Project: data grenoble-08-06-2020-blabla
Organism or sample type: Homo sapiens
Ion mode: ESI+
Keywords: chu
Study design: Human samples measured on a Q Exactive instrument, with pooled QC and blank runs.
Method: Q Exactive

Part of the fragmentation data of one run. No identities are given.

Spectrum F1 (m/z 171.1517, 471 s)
55.0558 11
60.9881 3
68.8944 2
69.0715 2
71.9310 4
72.0461 57
72.9388 6
78.9988 18
83.0873 16
84.0462 4
88.9543 4
89.0727 65
89.9417 9
90.9493 2
97.0094 90
102.0148 4
106.9444 2
107.9522 9
113.9657 2
120.0254 48
124.9553 1
125.0041 2
125.9626 14
128.9525 4
129.9543 3
130.0097 39
130.0516 4
130.9683 15
143.0416 4
143.0831 2
146.9635 4
147.9473 2
147.9659 2
148.0204 98
148.9790 49
171.1514 100

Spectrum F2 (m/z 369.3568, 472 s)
55.0559 6
57.0716 6
67.0559 11
69.0715 11
71.0873 5
79.0560 5
81.0716 23
83.0873 9
91.0559 6
93.0717 11
95.0873 23
97.1029 5
105.0717 9
107.0873 11
109.1031 20
111.1186 3
119.0875 8
121.1031 10
123.1188 5
133.1032 8
135.1187 16
137.1344 3
147.1188 26
149.1348 7
159.1192 3
161.1348 18
163.1501 2
173.1348 2
175.1502 7
189.1661 3
203.1823 3
215.1826 4
233.2292 3
243.2137 5
259.2461 3
369.3564 100

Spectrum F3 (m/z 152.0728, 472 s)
65.0402 1
69.9955 1
70.9435 4
79.0006 9
87.0058 9
88.0061 100
89.0037 3
91.0105 1
92.0513 1
97.0114 73
98.0089 2
98.9628 1
99.0150 3
100.0162 12
106.0168 5
109.0217 3
110.0218 1
110.0619 74
111.0221 71
111.0457 3
111.9702 4
112.0198 2
113.9656 3
115.9660 21
116.9741 5
120.0274 5
129.0224 2
129.9806 3
131.9761 1
133.9766 15
134.0618 3
138.9818 8
139.9902 1
152.0728 90

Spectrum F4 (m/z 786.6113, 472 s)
60.0824 8
71.0746 3
86.0982 37
98.9859 3
104.1089 3
125.0017 24
184.0759 100
185.0799 2
786.6091 52

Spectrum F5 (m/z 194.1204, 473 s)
58.0668 18
59.0745 1
68.9441 1
70.9435 2
80.0346 1
81.9366 1
82.9349 3
102.9502 1
107.0510 7
108.9631 1
109.9604 1
111.9702 7
112.9691 1
120.0824 1
123.9721 1
125.9661 3
129.9808 5
130.0184 1
135.0460 61
135.1182 1
138.0681 1
141.9724 5
143.9764 1
147.9594 1
148.0777 1
149.0616 2
152.9969 2
155.9772 2
170.9747 6
171.9615 1
176.0726 1
178.9931 1
194.1203 100

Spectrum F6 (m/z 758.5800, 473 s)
60.0824 8
71.0747 3
86.0982 38
98.9859 3
104.1088 2
125.0017 23
184.0760 100
758.5791 67

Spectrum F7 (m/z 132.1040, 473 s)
58.0666 2
69.0715 4
79.0009 1
86.0077 2
86.0982 100
88.0060 11
89.0035 2
97.0114 11
98.0094 6
102.0792 1
110.9483 1
111.0218 2
112.0195 1
115.9660 1
132.1038 4

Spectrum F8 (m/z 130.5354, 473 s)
56.0511 5
57.0714 2
58.0668 3
60.9881 5
67.9366 4
68.9327 2
68.9445 2
71.9310 2
72.0826 2
72.9385 2
74.0981 1
78.9986 10
84.0462 44
84.0826 59
85.0086 23
85.0495 3
85.0667 3
85.0859 4
86.0617 3
88.0061 3
89.9417 2
93.0383 2
94.0139 5
95.0878 2
97.0094 100
102.0150 2
102.0568 2
107.9526 3
108.0247 16
112.0780 2
118.9447 2
120.0255 40
121.0290 2
125.9629 6
126.9737 4
128.9534 3

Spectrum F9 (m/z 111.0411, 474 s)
68.0511 1
69.9955 2
72.9390 3
78.0005 7
79.0004 2
83.0623 3
87.0058 75
88.0060 100
89.0035 2
90.0103 3
90.9495 2
96.0111 8
97.0113 90
98.0090 3
99.0153 17
100.0128 3
106.0165 7

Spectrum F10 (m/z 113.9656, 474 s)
68.0512 29
69.0715 6
72.0461 9
72.9388 100
86.0731 47
90.9495 35
91.0024 23
99.1060 4
100.0076 9
104.0835 11
108.9601 8
113.9656 19

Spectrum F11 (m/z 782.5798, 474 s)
56.0510 1
60.0824 9
71.0747 5
86.0982 42
98.9860 3
104.1088 3
125.0017 27
146.9838 4
184.0760 100
782.5789 67

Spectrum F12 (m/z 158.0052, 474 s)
55.9360 4
56.0511 1
60.9884 1
70.0669 1
78.9988 13
84.0826 1
86.0982 1
97.0094 42
102.0933 2
106.9938 24
112.0776 2
112.1140 5
117.9616 1
120.0255 5
125.0044 100
128.9526 2
130.0099 5
130.0672 2
146.9634 3
148.0205 14
153.9580 1
158.0050 3

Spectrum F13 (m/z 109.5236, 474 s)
72.9389 2
78.0005 9
86.0082 6
87.0059 100
95.0134 1
96.0112 14

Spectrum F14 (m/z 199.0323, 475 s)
55.0558 2
55.9360 7
60.9882 1
70.9596 1
72.0461 2
72.9388 1
74.0982 19
78.9988 8
83.0874 1
88.9702 2
90.9495 1
97.0094 21
100.0775 6
106.9938 37
107.0872 1
107.9521 1
120.0254 2
125.0044 100
125.9629 2
128.9526 11
130.0099 4
135.9470 5
146.9633 11
148.0204 11
153.9581 4
158.0051 46
158.9636 5
169.9799 2
176.0158 37
176.9746 4
199.0323 2

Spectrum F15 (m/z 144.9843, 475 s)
53.0401 2
57.0351 2
62.9307 26
71.0509 9
80.9415 1
81.0352 2
85.0299 1
93.0384 2
99.0459 30
99.1015 1
103.9571 6
115.0410 1
121.9681 100
122.0210 3
127.0409 10
144.9839 16

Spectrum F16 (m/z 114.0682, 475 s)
55.0558 1
58.0666 1
68.0512 7
69.0716 1
70.0667 1
72.0460 2
72.9389 24
83.0875 1
86.0619 1
86.0730 10
89.0405 1
90.9495 8
91.0027 5
96.0462 1
96.0829 1
100.0079 2
104.0838 2
108.9601 2
114.0681 100

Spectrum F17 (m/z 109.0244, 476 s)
67.0558 3
67.9975 1
70.9436 2
71.9420 2
74.9995 4
77.0028 9
78.0003 3
84.0046 2
86.0082 100
87.0058 41
88.9540 1
89.0100 1
95.0136 15
96.0110 6
98.0151 9
109.0243 5

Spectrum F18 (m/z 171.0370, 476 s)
55.0559 11
55.9359 2
60.9882 2
71.9309 2
72.0461 55
72.9389 8
78.9987 14
83.0873 17
84.0459 2
88.9338 2
88.9542 3
89.0728 66
89.9416 6
90.9493 3
97.0094 81
97.1029 1
102.0151 5
107.9524 4
113.9658 1
120.0255 45
125.0042 2
125.9626 7
128.9525 2
129.9535 3
130.0098 42
130.0518 2
130.1248 1
130.9684 10
140.0550 1
143.0414 4
146.9633 4
147.9470 2
147.9637 3
148.0205 100
148.9790 24
171.0364 8

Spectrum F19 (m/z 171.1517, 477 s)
55.0558 13
55.9360 2
60.9881 2
71.9310 4
72.0461 62
72.9388 6
78.9987 15
83.0873 16
84.0462 5
88.9096 2
88.9540 3
89.0727 74
89.9417 10
90.9492 2
96.9544 3
97.0094 89
102.0148 4
106.9448 2
106.9938 2
107.9522 10
113.9658 2
120.0255 48
125.9629 12
128.9527 3
129.9547 3
130.0098 42
130.0519 5
130.9682 16
143.0415 4
146.9634 4
147.9469 2
147.9637 2
147.9717 2
148.0205 98
148.9791 45
171.1516 100

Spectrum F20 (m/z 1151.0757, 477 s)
55.0559 10
56.0511 17
60.0460 7
70.0669 78
72.0825 36
74.0618 12
84.0462 44
84.0826 100
85.0859 5
86.0983 34
91.0560 21
101.0728 14
102.0568 10
103.0561 12
119.0511 9
120.0827 83
121.0861 7
129.0679 4
129.1042 61
130.0519 11
136.0777 51
141.0678 6
141.1042 10
147.0785 10
169.0993 9
173.1309 6
183.1521 6
197.1311 4
199.1102 5
201.1261 6
216.1011 4
223.1108 7
227.1058 6
283.1483 5
288.1593 9
416.2186 7

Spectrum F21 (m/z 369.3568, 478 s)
55.0559 5
57.0715 6
67.0559 8
69.0716 9
71.0872 3
79.0560 3
81.0716 19
83.0872 7
85.0302 4
91.0559 4
93.0716 8
95.0874 18
97.1030 5
105.0718 7
107.0874 9
109.1031 14
111.1185 3
119.0875 8
121.1032 6
123.1186 6
133.1031 7
135.1186 12
145.1031 2
147.1189 23
149.1348 7
159.1190 3
161.1347 15
175.1507 6
189.1664 3
201.1671 2
203.1822 3
215.1831 4
233.2299 4
243.2143 3
259.2456 3
369.3564 100

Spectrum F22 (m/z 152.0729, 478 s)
65.0403 1
69.9949 3
70.9435 4
79.0004 9
87.0058 7
88.0060 100
89.0035 4
92.0514 2
96.9474 1
97.0114 77
98.0091 2
99.0156 4
100.0160 13
106.0167 5
107.0511 1
109.0215 3
110.0218 2
110.0619 70
111.0221 74
111.0461 2
111.9702 3
112.0199 4
113.9655 3
115.9660 22
116.9742 5
120.0275 5
124.0776 1
129.0224 2
129.9808 3
131.9763 1
133.9766 15
134.0617 2
138.9819 8
139.9898 1
152.0727 78

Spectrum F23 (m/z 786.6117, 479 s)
60.0824 8
71.0746 4
86.0982 38
98.9861 3
104.1089 3
125.0017 24
184.0760 100
185.0797 2
786.6091 54

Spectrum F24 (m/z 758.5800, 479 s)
60.0824 8
71.0747 4
86.0982 40
98.9860 3
104.1089 3
125.0017 26
184.0760 100
758.5790 58

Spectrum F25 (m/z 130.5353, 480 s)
56.0511 6
58.0669 2
60.9881 4
67.9367 6
70.0670 2
71.9311 3
72.0827 2
72.9394 2
74.0251 2
76.0034 2
78.9988 10
84.0462 45
84.0826 52
85.0087 21
85.0496 3
85.0666 4
86.0618 3
88.0060 2
89.9417 3
93.0387 2
94.0139 6
97.0095 100
102.0146 2
102.0564 2
102.0932 2
107.9520 2
108.0247 13
111.0224 2
112.0774 3
118.9450 3
120.0254 33
121.0287 2
125.0045 3
125.9631 4
126.9738 2
128.9536 2

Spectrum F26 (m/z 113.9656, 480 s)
68.0512 28
69.0349 2
70.0670 3
72.0461 6
72.0823 4
72.9389 100
86.0618 6
86.0731 41
86.0985 4
90.9495 47
91.0026 21
96.0465 3
96.9527 3
100.0079 6
104.0842 8
108.9601 8
113.9657 18

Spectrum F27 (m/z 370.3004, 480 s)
55.0559 2
57.0351 3
60.0824 11
67.0558 2
69.0717 2
81.0716 2
83.0874 2
85.0302 100
93.0716 1
95.0874 3
107.0873 1
109.1030 2
121.1032 2
135.1189 2
144.1035 2
147.1188 1
191.1820 1
311.2260 2
370.3000 81

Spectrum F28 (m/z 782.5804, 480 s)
60.0824 8
71.0747 4
86.0982 41
98.9859 3
104.1089 2
125.0017 26
146.9837 3
184.0759 100
782.5787 70

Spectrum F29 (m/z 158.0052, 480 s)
55.9360 4
56.0510 1
60.9883 1
70.0667 1
74.9391 1
78.9987 11
84.0461 1
86.0982 1
97.0094 44
106.9938 26
112.0774 3
112.1139 5
117.9612 1
120.0254 5
125.0044 100
128.9525 2
130.0099 5
130.0670 2
146.9633 2
148.0205 15
153.9578 1
158.0054 2

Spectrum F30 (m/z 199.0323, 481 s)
55.0558 1
55.9360 7
70.9596 1
72.0461 1
72.9388 1
74.0982 20
78.9988 8
83.0872 2
88.9702 3
93.0717 1
97.0095 23
100.0775 6
106.9938 35
107.9524 1
120.0254 2
125.0045 100
125.9631 3
128.9527 11
130.0100 5
135.9472 4
146.9634 10
148.0206 12
152.9996 1
153.9581 5
158.0051 46
158.9635 7
169.9801 3
176.0159 39
176.9745 4
199.0321 3

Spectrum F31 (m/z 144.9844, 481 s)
53.0403 1
55.0194 1
56.0513 1
57.0351 2
62.9307 28
71.0509 8
81.0355 1
85.0302 2
93.0386 2
99.0459 29
102.0570 2
103.9573 5
121.9681 100
122.0211 2
127.0410 7
144.9842 16

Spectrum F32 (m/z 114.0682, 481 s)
68.0512 7
69.0717 1
70.0667 1
71.0510 1
72.0460 1
72.0826 1
72.8859 1
72.9389 26
83.0871 1
85.9283 1
86.0620 2
86.0731 9
86.0982 1
90.0026 1
90.9495 10
91.0027 5
100.0077 2
104.0837 2
108.9604 2
110.9590 1
114.0681 100

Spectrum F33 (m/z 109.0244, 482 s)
65.9941 1
67.0559 2
70.9436 2
71.9421 1
74.9994 3
77.0028 8
78.0005 4
81.0716 1
84.0045 2
86.0082 100
87.0058 36
88.9543 1
89.0103 2
95.0135 11
96.0112 6
98.0152 9
109.0243 4

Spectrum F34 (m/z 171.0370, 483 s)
55.0558 11
55.9360 2
60.9881 2
72.0461 62
72.9388 7
78.9987 15
83.0873 18
84.0461 4
88.9335 2
88.9543 3
88.9703 2
89.0728 75
89.9417 6
90.9494 2
93.0713 2
97.0094 86
102.0150 3
106.9447 2
107.0871 2
107.9522 6
113.9659 2
120.0255 47
125.9629 7
128.9528 4
129.9538 3
130.0098 42
130.0518 4
130.9683 7
143.0413 3
146.9635 4
147.9642 2
147.9718 3
148.0205 100
148.9790 26
153.0938 2
171.0368 10

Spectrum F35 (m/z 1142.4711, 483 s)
55.0558 9
56.0511 16
60.0461 6
70.0669 87
72.0825 36
74.0618 12
84.0462 39
84.0826 100
85.0859 6
86.0982 36
91.0560 21
101.0729 12
102.0569 10
103.0560 13
119.0511 7
120.0827 89
121.0861 6
129.1042 62
136.0777 51
137.0817 4
141.0675 4
141.1043 12
169.0996 9
173.0944 4
173.1310 7
183.1514 5
195.1155 4
197.1310 4
199.1098 4
201.1264 7
223.1108 9
227.1055 6
240.1381 6
283.1477 5
288.1591 23
1142.4659 12

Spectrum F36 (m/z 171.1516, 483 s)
55.0558 10
67.9790 4
69.0715 2
71.9312 6
72.0461 65
72.9389 9
78.9987 16
83.0873 20
84.0461 6
88.9542 3
89.0728 71
89.9417 12
90.9495 3
97.0095 88
97.0661 2
102.0150 3
106.9444 2
107.0873 2
107.9526 8
113.9653 2
120.0255 43
125.0044 2
125.9627 12
128.9530 3
129.9548 2
130.0098 42
130.0518 4
130.9682 17
135.1199 2
143.0417 4
146.9631 3
147.9628 2
147.9721 3
148.0205 100
148.9790 55
171.1515 100

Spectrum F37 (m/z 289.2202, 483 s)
50.8971 1
63.9287 1
79.0559 3
81.0716 3
83.0508 3
91.0562 2
97.0666 62
105.0715 2
107.0876 2
109.0667 45
109.1027 2
121.1024 1
123.0824 6
133.1034 2
157.1350 2
159.1186 3
171.1189 2
187.1510 2
213.1662 2
224.9306 4
253.1987 3
265.9340 3
271.2100 3
289.2199 100

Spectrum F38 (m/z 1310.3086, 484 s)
55.0559 7
56.0511 18
60.0461 7
70.0668 95
71.0701 5
72.0825 34
74.0618 9
84.0462 39
84.0826 100
85.0857 5
86.0982 34
91.0560 17
101.0728 13
102.0567 8
103.0559 11
119.0512 7
120.0827 67
121.0858 7
129.0679 5
129.1042 62
136.0777 41
141.0677 5
141.1045 7
173.1308 5
183.1515 6
186.1277 5
187.1102 9
197.1308 4
199.1103 6
201.1259 5
223.1112 8
227.1055 5
283.1469 4
1304.8281 6
1307.0774 6
1308.6731 4

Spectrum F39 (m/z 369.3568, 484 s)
55.0558 5
57.0715 5
67.0559 11
69.0716 7
71.0873 4
79.0559 4
81.0716 19
83.0873 9
91.0560 4
93.0716 9
95.0873 20
97.1031 5
105.0718 9
107.0874 10
109.1030 19
111.1186 2
119.0873 8
121.1031 6
123.1187 6
133.1031 6
135.1187 13
137.1343 3
145.1032 3
147.1188 21
149.1347 7
161.1348 16
163.1502 3
175.1507 8
187.1510 2
189.1665 3
201.1664 3
203.1821 3
215.1825 4
233.2292 3
259.2455 2
369.3564 100

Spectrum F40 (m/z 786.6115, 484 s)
56.0511 1
60.0824 7
71.0746 3
86.0982 37
98.9859 3
104.1087 2
125.0017 23
184.0759 100
185.0792 2
786.6086 51
